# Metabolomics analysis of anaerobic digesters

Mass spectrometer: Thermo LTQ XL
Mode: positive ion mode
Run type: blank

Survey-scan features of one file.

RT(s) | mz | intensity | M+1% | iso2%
1435 | 344.167 | 1.2e5 | - | -
1437 | 164.106 | 9.1e4 | - | -
1437 | 286.106 | 2.7e4 | - | -
1438 | 59.059 | 1.3e4 | - | -
1439 | 289.113 | 1.3e4 | - | -
1439 | 117.113 | 1.2e4 | - | -
1440 | 286.121 | 3.0e4 | - | -
1440 | 204.141 | 1.1e4 | - | -
1441 | 74.096 | 3.3e5 | - | -
1442 | 60.044 | 2.7e5 | - | -
1442 | 130.157 | 1.5e4 | - | -
1442 | 286.129 | 1.1e4 | - | -
1442 | 124.087 | 9.8e3 | - | -
1443 | 88.075 | 2.3e5 | - | -
1443 | 325.072 | 2.2e4 | - | -
1443 | 99.091 | 8.0e3 | - | -
1444 | 164.127 | 8.7e3 | - | -
1444 | 149.117 | 8.2e3 | - | -
1447 | 286.130 | 8.0e3 | - | -
1450 | 146.093 | 2.3e4 | - | -
1451 | 79.989 | 1.9e5 | - | -
1451 | 268.098 | 2.1e4 | - | -
1451 | 146.094 | 1.3e4 | - | -
1453 | 165.109 | 3.4e5 | - | -
1453 | 74.096 | 3.0e5 | - | -
1453 | 140.001 | 2.8e4 | - | -
1453 | 153.090 | 9.4e3 | - | -
1454 | 74.096 | 3.4e5 | - | -
1454 | 88.075 | 2.6e5 | 3 | -
1454 | 112.895 | 1.2e4 | - | -
1454 | 172.152 | 8.7e3 | - | -
1455 | 164.171 | 1.5e4 | - | -
1456 | 325.073 | 2.3e4 | - | -
1457 | 326.068 | 1.8e4 | - | -
1458 | 164.106 | 6.1e4 | - | -
1458 | 117.113 | 8.3e3 | - | -
1460 | 101.071 | 1.6e4 | - | -
1460 | 286.098 | 8.7e3 | - | -
1461 | 165.109 | 2.5e5 | 4 | -
1461 | 268.096 | 1.9e4 | - | -
1461 | 164.121 | 8.6e3 | - | -
1462 | 164.140 | 1.3e4 | - | -
1462 | 146.095 | 8.1e3 | - | -
1462 | 286.100 | 8.0e3 | - | -
1463 | 60.044 | 2.1e5 | - | -
1466 | 74.096 | 3.2e5 | - | -
1466 | 288.118 | 1.2e4 | - | -
1468 | 88.075 | 3.2e5 | - | -
1468 | 164.140 | 1.2e4 | - | -
1469 | 164.107 | 6.2e4 | - | -
1469 | 164.171 | 1.2e4 | - | -
1469 | 104.992 | 9.3e3 | - | -
1470 | 286.121 | 2.3e4 | - | -
1473 | 74.096 | 3.0e5 | - | -
1473 | 60.044 | 2.4e5 | - | -
1473 | 164.103 | 1.8e4 | - | -
1474 | 326.066 | 2.3e4 | - | -
1475 | 268.095 | 1.3e4 | - | -
1477 | 164.106 | 5.8e4 | - | -
1477 | 124.086 | 1.1e4 | - | -
1477 | 268.097 | 2.5e4 | - | -
1477 | 286.106 | 2.3e4 | - | -
1478 | 74.096 | 3.0e5 | - | -
1478 | 60.044 | 2.4e5 | - | -
1478 | 286.108 | 2.3e4 | - | -
1478 | 112.895 | 1.8e4 | - | -
1478 | 120.966 | 1.2e4 | - | -
1479 | 81.987 | 9.8e3 | - | -
1480 | 286.100 | 8.9e3 | - | -
1482 | 79.989 | 2.4e5 | - | -
1482 | 164.140 | 8.2e3 | - | -
1483 | 104.992 | 2.1e4 | - | -
1488 | 74.096 | 3.2e5 | - | -
1491 | 88.075 | 3.6e5 | 2 | -
1493 | 438.378 | 8.5e3 | - | -
1497 | 60.044 | 1.6e5 | - | -
